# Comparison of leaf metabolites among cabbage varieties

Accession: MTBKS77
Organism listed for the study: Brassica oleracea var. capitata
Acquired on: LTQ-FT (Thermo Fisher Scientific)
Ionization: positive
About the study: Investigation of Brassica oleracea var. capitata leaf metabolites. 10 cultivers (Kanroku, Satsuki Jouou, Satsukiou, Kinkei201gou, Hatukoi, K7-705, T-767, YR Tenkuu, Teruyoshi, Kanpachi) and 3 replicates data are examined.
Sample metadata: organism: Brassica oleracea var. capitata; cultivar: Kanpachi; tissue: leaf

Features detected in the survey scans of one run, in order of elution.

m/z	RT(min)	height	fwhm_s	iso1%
811.877	23.94	8.0e3	44	-
381.035	23.97	2.8e4	45	-
657.264	23.97	8.7e3	21	-
324.206	23.97	7.6e3	9	-
811.902	24.00	2.2e4	15	-
142.097	24.00	1.4e4	24	-
612.288	24.00	1.0e4	15	-
469.347	24.00	7.3e3	22	-
1102.621	24.04	8.9e3	78	-
379.044	24.04	8.2e3	30	-
531.170	24.07	2.4e4	9	-
772.265	24.07	2.3e4	11	-
378.017	24.07	7.1e3	84	-
610.295	24.10	1.3e4	15	-
267.236	24.22	7.5e3	21	-
470.357	24.26	3.6e4	113	-
834.407	24.26	1.0e4	41	-
1118.764	24.26	1.0e4	34	-
1120.647	24.26	7.7e3	59	-
360.150	24.26	7.1e3	36	-
611.264	24.29	9.0e3	61	-
249.205	24.32	1.4e4	17	-
811.877	24.32	9.6e3	46	-
811.902	24.37	1.3e4	75	-
611.275	24.37	6.9e3	22	-
541.280	24.44	2.1e4	30	-
195.087	24.44	6.7e3	23	-
1123.596	24.47	8.9e3	46	-
457.290	24.53	3.4e4	9	-
812.419	24.53	1.4e4	76	-
198.185	24.53	8.5e3	15	-
377.046	24.53	8.0e3	28	-
810.436	24.57	1.7e4	603	-
142.097	24.57	1.1e4	37	-
540.593	24.57	7.7e3	22	85
249.206	24.62	2.3e4	29	-
309.997	24.62	1.2e4	46	-
551.853	24.65	1.1e4	23	-
359.753	24.68	1.1e4	20	-
391.283	24.68	9.1e3	22	-
381.035	24.75	2.4e4	19	-
541.280	24.75	1.8e4	27	-
810.954	24.75	8.9e3	19	-
1121.730	24.78	1.4e4	61	-
215.849	24.81	8.3e3	11	-
611.287	24.86	4.1e4	398	-
308.000	24.86	1.2e4	57	-
269.811	24.86	9.9e3	20	-
1123.719	24.86	7.0e3	70	-
198.185	24.89	8.5e3	18	-
381.035	24.93	3.1e4	15	-
377.032	24.93	1.7e4	150	-
610.305	24.93	7.9e3	21	-
142.097	24.96	9.3e3	19	-
608.136	24.99	4.1e4	11	-
267.236	24.99	5.4e3	17	-
294.264	25.02	7.6e3	28	-
381.035	25.11	2.7e4	47	-
199.029	25.11	1.2e4	39	-
198.185	25.11	1.2e4	26	-
469.339	25.14	9.9e3	81	-
223.489	25.14	8.6e3	17	-
143.118	25.14	8.0e3	28	-
737.213	25.17	4.6e4	10	-
1102.621	25.17	1.0e4	122	-
376.020	25.17	8.0e3	19	-
978.263	25.21	3.5e4	11	49
249.206	25.24	1.7e4	34	-
979.357	25.24	1.2e4	8	-
609.235	25.24	8.2e3	30	-
391.284	25.24	8.2e3	15	-
378.017	25.27	5.9e3	15	-
541.281	25.32	2.4e4	32	-
551.853	25.32	1.7e4	17	-
142.097	25.32	1.2e4	28	-
308.000	25.39	1.2e4	24	-
810.841	25.46	7.3e3	19	-
493.117	25.49	1.8e4	74	-
611.262	25.49	6.7e3	25	-
224.185	25.54	1.8e4	55	-
611.300	25.54	8.7e3	16	-
381.025	25.54	4.8e3	13	-
551.351	25.57	2.3e4	23	-
382.029	25.60	2.2e4	63	-
249.206	25.60	1.8e4	18	-
495.113	25.60	1.8e4	46	-
1104.703	25.60	9.8e3	18	-
377.047	25.64	8.6e3	30	-
612.288	25.64	8.4e3	20	-
308.000	25.67	1.5e4	12	-
540.593	25.67	9.8e3	48	-
811.918	25.70	3.7e4	288	-
469.338	25.70	7.2e3	17	-
818.412	25.73	2.7e4	42	-
737.228	25.73	2.3e4	17	-
379.043	25.73	9.0e3	35	-
324.206	25.73	7.6e3	29	-
1123.718	25.73	6.8e3	31	-
391.284	25.73	5.4e3	13	-
382.029	25.78	2.1e4	13	-
1132.736	25.78	9.9e3	33	-
378.017	25.81	4.0e3	20	-
1147.756	25.85	1.5e4	92	-
249.206	25.88	1.6e4	17	-
834.406	25.88	1.3e4	73	-
376.020	25.94	5.0e3	20	-
309.997	25.98	1.5e4	40	-
1101.734	25.98	1.2e4	16	-
540.928	25.98	9.3e3	67	-
195.087	25.98	6.4e3	13	-
308.000	26.06	1.3e4	27	-
199.029	26.06	1.1e4	40	-
811.876	26.06	8.5e3	33	-
223.484	26.06	8.3e3	16	-
610.211	26.09	1.7e4	137	-
493.116	26.09	1.5e4	25	-
249.206	26.15	1.5e4	23	-
309.997	26.19	1.4e4	84	-
381.035	26.22	2.8e4	45	-
308.000	26.22	1.9e4	25	-
540.939	26.22	1.1e4	14	-
430.170	26.30	4.4e4	9	-
382.029	26.30	2.1e4	40	-
469.361	26.30	1.1e4	19	-
469.339	26.30	1.0e4	53	-
1120.662	26.30	7.7e3	17	-
1123.719	26.30	5.2e3	11	-
249.206	26.33	1.4e4	23	-
143.118	26.33	1.0e4	19	-
241.074	26.33	8.9e3	31	-
811.440	26.33	8.2e3	43	-
540.604	26.33	7.0e3	19	-
224.185	26.36	2.4e4	41	-
610.273	26.36	2.2e4	209	-
469.347	26.36	1.1e4	54	-
1119.770	26.36	6.5e3	15	-
266.232	26.39	4.4e4	38	-
223.488	26.39	9.2e3	30	-
626.278	26.39	6.9e3	18	-
378.017	26.43	6.1e3	24	-
1102.738	26.46	5.6e3	13	-
493.116	26.51	1.3e4	56	-
324.207	26.51	7.6e3	18	-
380.037	26.54	1.4e4	28	-
1104.704	26.54	1.0e4	13	-
198.185	26.57	1.2e4	56	-
470.356	26.64	2.9e4	101	-
737.228	26.67	4.4e4	9	-
810.954	26.72	9.6e3	114	-
811.901	26.72	7.4e3	23	-
610.185	26.72	5.8e3	13	-
541.281	26.75	2.4e4	51	-
381.035	26.79	2.8e4	17	-
142.097	26.79	1.1e4	28	-
1119.767	26.79	8.1e3	16	-
1123.602	26.84	1.2e4	14	-
382.029	26.87	2.1e4	40	-
308.000	26.87	1.5e4	25	-
223.491	26.87	1.2e4	27	-
353.134	26.93	2.6e4	10	-
559.341	26.93	9.8e3	12	-
844.458	26.93	6.8e3	11	-
143.118	26.97	6.7e3	21	-
812.419	27.00	1.1e4	38	-
195.087	27.00	9.2e3	64	-
294.263	27.03	9.3e3	18	-
380.037	27.08	1.4e4	18	-
612.289	27.08	1.0e4	73	-
241.074	27.08	7.5e3	27	-
223.492	27.11	1.0e4	22	-
239.212	27.11	7.1e3	11	-
611.215	27.11	5.7e3	15	-
224.185	27.15	1.7e4	23	-
1118.764	27.15	1.2e4	173	-
198.185	27.18	1.0e4	20	-
810.954	27.18	9.2e3	40	-
1123.599	27.18	9.0e3	13	-
224.182	27.18	4.1e3	10	-
376.020	27.21	5.4e3	17	-
834.908	27.24	9.2e3	24	-
1102.738	27.24	7.3e3	26	-
249.202	27.24	6.0e3	29	-
726.327	27.24	5.9e3	9	-
540.928	27.24	5.8e3	15	-
626.278	27.29	5.9e3	21	-
551.351	27.32	1.9e4	18	-
382.029	27.32	1.9e4	9	-
308.000	27.32	1.3e4	20	-
843.453	27.32	1.0e4	45	-
811.877	27.32	7.6e3	36	-
540.603	27.32	7.2e3	19	-
469.339	27.36	8.4e3	100	-
381.035	27.39	2.7e4	28	-
142.097	27.39	8.4e3	27	-
1124.602	27.39	7.2e3	71	-
235.185	27.39	5.9e3	23	-
198.185	27.42	1.1e4	38	-
609.235	27.45	1.0e4	43	-
551.853	27.57	1.6e4	63	-
1104.703	27.57	1.2e4	31	-
811.902	27.57	1.1e4	44	-
308.001	27.60	1.3e4	27	-
1119.768	27.60	7.2e3	18	-
1118.793	27.60	7.0e3	20	-
224.186	27.63	1.5e4	43	-
657.265	27.66	8.8e3	14	-
377.047	27.66	6.5e3	13	-
1102.619	27.70	5.4e3	15	-
611.276	27.75	6.0e3	13	-
249.206	27.78	1.8e4	82	-
199.029	27.78	1.3e4	71	-
447.250	27.78	1.2e4	51	-
235.173	27.78	7.9e3	92	-
378.017	27.78	5.7e3	24	-
834.407	27.81	1.1e4	13	-
1120.648	27.81	8.9e3	23	-
540.593	27.84	8.9e3	56	81
611.263	27.84	7.3e3	18	-
382.029	27.87	2.2e4	40	-
1118.764	27.91	9.6e3	16	-
224.185	27.94	2.0e4	22	-
811.878	27.94	1.1e4	16	-
469.361	27.94	5.9e3	13	-
818.395	27.99	9.5e3	19	-
381.035	28.02	3.1e4	39	-
241.074	28.05	8.2e3	47	-
143.118	28.05	7.4e3	18	-
1101.737	28.08	1.1e4	25	-
469.347	28.08	8.1e3	27	-
142.097	28.12	1.2e4	18	-
239.212	28.12	7.9e3	47	-
376.020	28.12	6.3e3	39	-
224.186	28.15	1.4e4	22	-
223.491	28.15	5.5e3	21	-
223.498	28.18	9.6e3	35	-
249.206	28.23	1.7e4	21	-
380.040	28.23	1.4e4	19	-
309.997	28.23	1.3e4	22	-
143.118	28.26	8.9e3	19	-
1118.791	28.26	7.5e3	15	-
611.276	28.26	7.4e3	14	-
1118.764	28.33	1.1e4	19	-
540.926	28.33	8.7e3	25	-
142.097	28.33	8.7e3	13	-
381.035	28.36	2.8e4	21	-
379.043	28.36	8.2e3	58	-
545.943	28.36	6.8e3	15	-
249.206	28.39	1.7e4	18	-
198.185	28.39	1.2e4	39	-
1133.740	28.39	1.1e4	108	-
610.260	28.42	2.6e4	1113	-
267.236	28.42	8.4e3	34	-
223.494	28.42	8.0e3	22	-
235.185	28.42	7.3e3	37	-
381.026	28.42	5.6e3	29	-
610.274	28.47	1.9e4	78	-
811.901	28.47	1.4e4	70	-
308.000	28.50	1.3e4	16	-
834.908	28.53	9.3e3	10	-
541.273	28.53	7.6e3	12	-
142.097	28.53	7.5e3	15	-
843.454	28.57	1.4e4	39	-
235.173	28.57	8.7e3	65	-
381.035	28.63	3.3e4	13	-
608.266	28.63	8.5e3	11	-
579.270	28.63	6.5e3	25	-
249.201	28.63	4.1e3	20	-
382.029	28.66	2.1e4	44	-
241.074	28.66	1.1e4	38	-
360.150	28.66	7.1e3	23	-
309.997	28.71	1.1e4	23	-
1123.718	28.71	7.4e3	22	-
819.414	28.74	1.1e4	13	-
143.118	28.74	6.1e3	33	-
308.000	28.78	1.5e4	23	-
224.185	28.78	1.2e4	8	-
1124.600	28.78	7.8e3	40	-
811.878	28.81	8.3e3	31	-
377.047	28.81	6.7e3	39	-
266.232	28.84	4.5e4	46	-
224.185	28.91	1.2e4	11	-
381.035	28.95	3.2e4	37	-
391.284	28.95	1.0e4	54	-
382.029	28.99	2.1e4	35	-
551.853	28.99	2.0e4	23	-
309.997	28.99	1.3e4	20	-
834.408	28.99	1.3e4	16	-
308.000	29.02	1.3e4	14	-
224.185	29.05	1.5e4	8	-
1495.800	29.08	1.7e4	338	-
811.376	29.11	2.4e4	288	-
249.206	29.11	1.4e4	35	-
811.440	29.11	8.7e3	134	-
611.277	29.11	8.2e3	16	-
1123.720	29.15	1.1e4	27	-
224.185	29.26	1.6e4	46	-
612.289	29.26	1.0e4	38	-
198.185	29.29	1.2e4	26	-
381.026	29.29	5.6e3	14	-
495.114	29.32	2.3e4	82	-
1118.765	29.32	8.8e3	72	-
811.876	29.32	7.7e3	12	-
726.344	29.35	7.3e3	35	-
1119.796	29.35	6.9e3	12	-
540.937	29.39	1.2e4	27	-
239.211	29.39	7.8e3	16	-
812.418	29.44	1.4e4	23	-
469.339	29.44	9.2e3	143	-
381.035	29.47	3.1e4	16	-
309.997	29.47	1.5e4	25	-
726.377	29.47	7.3e3	20	-
382.029	29.53	2.3e4	25	-
818.897	29.56	9.9e3	18	-
378.049	29.56	4.6e3	22	-
608.267	29.60	1.0e4	19	-
308.000	29.68	1.6e4	23	-
380.037	29.71	1.7e4	35	-
309.997	29.74	1.3e4	18	-
810.874	29.77	4.3e4	1534	13
249.206	29.77	1.6e4	16	-
308.000	29.80	1.6e4	11	-
223.502	29.80	1.0e4	20	-
843.453	29.84	1.1e4	41	-
612.207	29.87	2.4e4	87	-
381.035	29.92	3.1e4	46	-
249.206	29.92	1.5e4	16	-
812.418	29.92	1.1e4	27	-
612.288	29.92	9.8e3	23	-
726.345	29.92	8.7e3	12	-
1124.601	29.92	7.4e3	40	-
609.315	29.92	6.7e3	13	-
551.852	29.95	1.7e4	60	-
378.017	29.95	9.4e3	58	-
376.020	29.95	7.1e3	43	-
611.264	29.95	4.2e3	11	-
198.185	29.98	1.1e4	26	-
241.074	30.01	1.2e4	45	-
235.173	30.01	9.0e3	62	-
309.997	30.05	1.5e4	16	-
810.954	30.05	9.5e3	42	-
377.038	30.08	2.3e4	505	-
382.029	30.08	2.3e4	29	-
1124.722	30.11	7.5e3	13	-
249.206	30.16	1.6e4	21	-
142.097	30.16	1.1e4	32	-
224.185	30.19	1.6e4	26	-
198.185	30.19	1.4e4	40	-
811.919	30.25	3.7e4	377	-
223.502	30.25	1.2e4	46	-
640.285	30.25	7.6e3	21	-
308.000	30.29	1.6e4	33	-
1141.657	30.29	1.2e4	19	-
810.452	30.29	1.1e4	23	-
1102.741	30.29	5.6e3	10	-
380.037	30.32	1.7e4	17	-
540.603	30.32	1.1e4	45	-
391.284	30.32	5.5e3	13	-
834.909	30.35	1.2e4	33	-
540.926	30.35	9.2e3	21	-
381.035	30.40	3.4e4	24	-
195.087	30.40	9.0e3	23	-
266.232	30.43	4.6e4	93	-
379.044	30.43	9.2e3	36	-
812.417	30.47	9.3e3	30	-
249.206	30.50	1.5e4	8	-
608.267	30.56	1.1e4	36	-
1118.764	30.56	1.1e4	41	-
1102.740	30.56	9.7e3	34	-
266.228	30.56	9.3e3	53	-
377.047	30.56	7.4e3	14	-
541.281	30.59	2.8e4	38	-
382.029	30.64	2.2e4	36	-
308.000	30.64	1.7e4	41	-
551.853	30.64	1.7e4	60	-
241.074	30.64	1.3e4	51	-
1146.754	30.64	1.2e4	62	-
611.263	30.64	5.5e3	13	-
1101.619	30.74	1.5e4	70	-
223.504	30.74	1.2e4	35	-
612.289	30.74	1.0e4	21	-
811.401	30.77	2.8e4	79	-
235.186	30.77	5.7e3	20	-
540.958	30.77	5.2e3	14	-
235.174	30.77	4.8e3	8	-
381.035	30.88	3.1e4	32	-
610.305	30.88	1.1e4	41	-
469.348	30.88	1.1e4	33	-
425.266	30.88	9.2e3	27	-
249.206	30.92	2.0e4	68	-
811.902	30.92	1.0e4	63	-
142.097	30.92	8.9e3	14	-
640.286	30.92	8.6e3	15	-
224.185	30.95	2.1e4	56	-
1495.790	30.95	1.5e4	110	-
379.045	30.98	8.3e3	20	-
469.360	30.98	8.0e3	13	-
244.191	31.01	2.3e4	9	-
382.029	31.04	2.4e4	28	-
1133.741	31.04	1.0e4	52	-
726.377	31.04	9.7e3	9	-
